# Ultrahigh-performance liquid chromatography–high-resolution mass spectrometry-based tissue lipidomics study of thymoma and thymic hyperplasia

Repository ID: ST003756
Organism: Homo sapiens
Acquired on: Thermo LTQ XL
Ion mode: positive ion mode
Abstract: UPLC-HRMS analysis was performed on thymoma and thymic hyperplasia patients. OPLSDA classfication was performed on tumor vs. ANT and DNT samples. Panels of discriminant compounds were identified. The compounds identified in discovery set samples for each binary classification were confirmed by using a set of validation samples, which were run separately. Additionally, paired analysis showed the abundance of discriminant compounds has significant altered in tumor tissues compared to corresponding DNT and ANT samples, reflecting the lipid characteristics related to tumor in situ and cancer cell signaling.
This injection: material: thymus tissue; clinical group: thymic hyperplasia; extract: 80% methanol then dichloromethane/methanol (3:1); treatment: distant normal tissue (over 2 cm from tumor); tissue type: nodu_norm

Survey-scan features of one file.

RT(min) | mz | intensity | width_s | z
8.96 | 761.513 | 2.0e4 | 11 | 1
8.96 | 762.619 | 1.9e4 | 18 | -
8.96 | 190.274 | 9.7e3 | 13 | -
8.96 | 760.919 | 9.6e3 | 15 | 2
8.96 | 760.264 | 9.4e3 | 9 | -
8.96 | 760.938 | 7.2e3 | 16 | 2
8.96 | 771.573 | 6.7e3 | 10 | 2
8.96 | 761.013 | 6.2e3 | 16 | 3
8.96 | 754.532 | 4.6e3 | 19 | -
8.97 | 190.149 | 2.9e4 | 19 | 2
8.97 | 196.812 | 2.3e4 | 7 | -
8.97 | 761.503 | 1.5e4 | 9 | 1
8.97 | 190.399 | 1.3e4 | 17 | -
8.97 | 814.609 | 1.3e4 | 13 | -
8.97 | 760.796 | 1.2e4 | 7 | 2
8.97 | 760.869 | 1.0e4 | 9 | 3
8.97 | 760.252 | 9.5e3 | 6 | -
8.97 | 760.924 | 9.4e3 | 5 | 2
8.97 | 760.351 | 8.9e3 | 15 | 2
8.97 | 810.705 | 7.0e3 | 7 | -
8.97 | 760.962 | 7.0e3 | 12 | 3
8.97 | 761.773 | 6.0e3 | 6 | -
8.97 | 241.428 | 6.0e3 | 12 | -
8.97 | 776.541 | 5.9e3 | 29 | -
8.97 | 761.857 | 5.7e3 | 5 | -
8.97 | 762.720 | 5.5e3 | 17 | -
8.97 | 761.177 | 5.3e3 | 8 | -
8.97 | 196.893 | 4.9e3 | 20 | -
8.97 | 766.713 | 4.3e3 | 13 | -
8.97 | 766.351 | 3.6e3 | 6 | -
8.99 | 782.564 | 5.0e4 | 17 | 1
8.99 | 838.620 | 3.1e4 | 15 | -
8.99 | 283.741 | 1.8e4 | 27 | -
8.99 | 760.819 | 1.6e4 | 10 | -
8.99 | 760.383 | 1.5e4 | 12 | 3
8.99 | 760.359 | 1.5e4 | 7 | 3
8.99 | 198.700 | 1.4e4 | 6 | -
8.99 | 761.465 | 1.1e4 | 9 | -
8.99 | 760.329 | 9.8e3 | 10 | 2
8.99 | 798.538 | 9.1e3 | 12 | 1
8.99 | 794.802 | 8.7e3 | 8 | -
8.99 | 810.490 | 8.2e3 | 5 | -
8.99 | 760.242 | 8.1e3 | 12 | -
8.99 | 760.315 | 7.1e3 | 14 | 1
8.99 | 761.756 | 6.9e3 | 14 | -
8.99 | 763.026 | 6.4e3 | 16 | -
8.99 | 760.226 | 6.2e3 | 8 | -
8.99 | 761.023 | 5.6e3 | 11 | -
8.99 | 760.210 | 4.7e3 | 15 | -
8.99 | 765.596 | 4.5e3 | 14 | -
8.99 | 196.733 | 4.5e3 | 18 | -
8.99 | 763.331 | 4.3e3 | 12 | -
8.99 | 169.020 | 4.1e3 | 6 | -
9.00 | 876.551 | 2.5e4 | 21 | 1
9.00 | 811.577 | 2.0e4 | 17 | -
9.00 | 564.533 | 1.4e4 | 16 | 1
9.00 | 794.568 | 1.3e4 | 17 | 1
9.00 | 760.843 | 1.1e4 | 7 | -
9.00 | 760.342 | 9.2e3 | 14 | 2
9.00 | 429.201 | 8.9e3 | 12 | -
9.00 | 794.790 | 8.6e3 | 32 | -
9.00 | 965.696 | 7.3e3 | 12 | -
9.00 | 618.048 | 7.1e3 | 12 | -
9.00 | 731.644 | 4.7e3 | 6 | -
9.00 | 760.129 | 4.2e3 | 7 | -
9.00 | 196.371 | 3.9e3 | 8 | -
9.02 | 761.554 | 5.6e4 | 18 | 1
9.02 | 760.519 | 4.6e4 | 12 | 1
9.02 | 760.655 | 4.3e4 | 9 | -
9.02 | 760.663 | 2.6e4 | 18 | 1
9.02 | 760.708 | 2.4e4 | 14 | 1
9.02 | 273.493 | 1.4e4 | 15 | -
9.02 | 198.699 | 1.3e4 | 22 | -
9.02 | 832.578 | 1.1e4 | 12 | -
9.02 | 848.556 | 9.1e3 | 18 | -
9.02 | 759.583 | 8.6e3 | 16 | -
9.02 | 761.409 | 7.9e3 | 9 | -
9.02 | 760.996 | 7.4e3 | 7 | -
9.02 | 190.756 | 3.7e3 | 30 | -
9.03 | 760.455 | 2.6e4 | 16 | 1
9.03 | 761.543 | 2.4e4 | 11 | -
9.03 | 760.727 | 2.2e4 | 16 | 1
9.03 | 760.492 | 2.1e4 | 20 | 1
9.03 | 202.652 | 1.1e4 | 15 | -
9.03 | 839.623 | 7.6e3 | 13 | -
9.03 | 756.555 | 7.1e3 | 7 | -
9.03 | 196.251 | 6.2e3 | 11 | -
9.03 | 760.978 | 6.1e3 | 6 | -
9.03 | 761.803 | 5.8e3 | 12 | -
9.03 | 198.706 | 5.8e3 | 19 | -
9.03 | 706.573 | 5.3e3 | 8 | -
9.05 | 810.628 | 4.8e4 | 12 | 1
9.05 | 810.567 | 4.7e4 | 13 | 1
9.05 | 761.494 | 1.5e4 | 18 | -
9.05 | 760.294 | 9.0e3 | 15 | -
9.05 | 810.500 | 8.0e3 | 13 | -
9.05 | 617.512 | 5.5e3 | 8 | -
9.05 | 202.903 | 5.5e3 | 16 | -
9.05 | 916.544 | 5.0e3 | 18 | -
9.06 | 810.509 | 6.3e3 | 15 | -
9.06 | 315.328 | 5.1e3 | 10 | -
9.06 | 385.349 | 3.9e3 | 4 | -
9.08 | 761.639 | 2.2e4 | 20 | -
9.08 | 810.658 | 1.9e4 | 14 | -
9.08 | 810.530 | 1.7e4 | 17 | 1
9.08 | 810.678 | 1.1e4 | 12 | 1
9.08 | 787.552 | 1.0e4 | 8 | -
9.08 | 926.566 | 7.7e3 | 19 | -
9.08 | 762.543 | 7.3e3 | 7 | -
9.10 | 639.493 | 8.6e3 | 11 | -
9.10 | 787.673 | 5.8e3 | 8 | -
9.10 | 196.820 | 5.7e3 | 5 | -
9.10 | 193.359 | 4.9e3 | 13 | -
9.10 | 810.433 | 4.7e3 | 7 | -
9.10 | 1142.275 | 3.9e3 | 11 | -
9.11 | 783.635 | 2.1e4 | 17 | 1
9.11 | 760.805 | 7.6e3 | 7 | -
9.11 | 760.374 | 6.2e3 | 5 | -
9.11 | 811.524 | 5.7e3 | 12 | -
9.11 | 944.537 | 5.0e3 | 24 | -
9.11 | 196.251 | 3.6e3 | 6 | -
9.13 | 786.651 | 2.0e4 | 12 | -
9.13 | 786.542 | 1.9e4 | 6 | -
9.13 | 810.541 | 1.4e4 | 15 | -
9.13 | 198.703 | 1.2e4 | 15 | -
9.13 | 761.672 | 7.0e3 | 8 | -
9.13 | 786.707 | 6.1e3 | 8 | -
9.13 | 787.504 | 4.1e3 | 7 | -
9.14 | 196.815 | 2.1e4 | 11 | -
9.14 | 796.618 | 1.8e4 | 13 | 1
9.14 | 241.423 | 4.2e3 | 14 | -
9.14 | 167.154 | 4.2e3 | 23 | -
9.16 | 760.560 | 5.8e4 | 7 | -
9.16 | 702.541 | 2.3e4 | 14 | 1
9.16 | 810.572 | 2.3e4 | 7 | -
9.16 | 786.532 | 1.5e4 | 14 | -
9.16 | 429.191 | 6.3e3 | 18 | -
9.16 | 772.583 | 5.5e3 | 4 | -
9.16 | 785.086 | 5.3e3 | 5 | -
9.17 | 609.591 | 3.7e3 | 15 | -
9.19 | 810.551 | 8.2e3 | 5 | -
9.21 | 760.430 | 6.0e3 | 5 | -
9.21 | 760.748 | 5.6e3 | 5 | -
9.21 | 761.512 | 4.6e3 | 6 | -
9.22 | 608.523 | 2.6e4 | 14 | -
9.22 | 811.649 | 9.8e3 | 10 | -
9.22 | 728.557 | 7.0e3 | 15 | -
9.22 | 240.180 | 3.9e3 | 12 | -
9.24 | 809.650 | 5.3e4 | 15 | -
9.24 | 274.274 | 2.2e4 | 17 | 1
9.24 | 116.106 | 1.4e4 | 20 | -
9.24 | 384.934 | 4.3e3 | 30 | -
9.26 | 145.169 | 3.9e4 | 17 | -
9.26 | 139.122 | 2.1e4 | 15 | -
9.26 | 636.556 | 1.4e4 | 10 | 1
9.26 | 104.106 | 8.1e3 | 20 | -
9.26 | 157.133 | 6.6e3 | 24 | -
9.26 | 665.579 | 4.3e3 | 14 | -
9.27 | 115.122 | 5.7e4 | 13 | -
9.27 | 708.510 | 2.7e4 | 17 | 1
9.27 | 358.367 | 1.5e4 | 14 | 1
9.27 | 117.138 | 1.5e4 | 16 | -
9.27 | 530.345 | 7.9e3 | 14 | 1
9.27 | 141.113 | 6.3e3 | 18 | -
9.27 | 566.549 | 4.3e3 | 12 | -
9.27 | 568.564 | 4.1e3 | 22 | -
9.27 | 572.487 | 3.9e3 | 17 | -
9.27 | 100.075 | 3.6e3 | 33 | -
9.29 | 174.160 | 5.9e4 | 17 | -
9.29 | 429.404 | 5.5e4 | 13 | 1
9.29 | 250.956 | 3.1e4 | 16 | -
9.29 | 330.336 | 1.9e4 | 18 | -
9.29 | 125.107 | 1.3e4 | 16 | -
9.29 | 184.180 | 1.1e4 | 20 | -
9.29 | 862.628 | 5.7e3 | 17 | -
9.29 | 221.060 | 5.3e3 | 23 | -
9.29 | 126.054 | 4.5e3 | 21 | -
9.31 | 436.341 | 3.3e4 | 14 | 1
9.31 | 116.143 | 2.6e4 | 18 | -
9.31 | 185.164 | 5.6e3 | 26 | -
9.32 | 324.216 | 8.5e3 | 14 | -
9.34 | 460.267 | 5.1e3 | 20 | -
9.34 | 770.569 | 3.7e3 | 13 | -
9.36 | 786.563 | 5.7e4 | 5 | -
9.36 | 786.505 | 1.7e4 | 3 | -
9.36 | 609.602 | 5.0e3 | 7 | -
9.36 | 544.456 | 3.8e3 | 22 | -
9.36 | 812.647 | 3.7e3 | 22 | -
9.39 | 875.574 | 7.1e3 | 19 | -
9.39 | 971.558 | 4.8e3 | 28 | -
9.39 | 146.165 | 4.7e3 | 5 | -
9.39 | 789.083 | 4.4e3 | 11 | -
9.39 | 228.149 | 4.1e3 | 21 | -
9.41 | 786.508 | 3.6e4 | 13 | -
9.41 | 787.697 | 1.9e4 | 16 | -
9.41 | 812.578 | 5.2e3 | 12 | -
9.42 | 786.492 | 3.0e4 | 21 | -
9.42 | 1036.544 | 7.4e3 | 16 | -
9.42 | 789.468 | 4.8e3 | 9 | -
9.44 | 196.811 | 1.8e4 | 7 | -
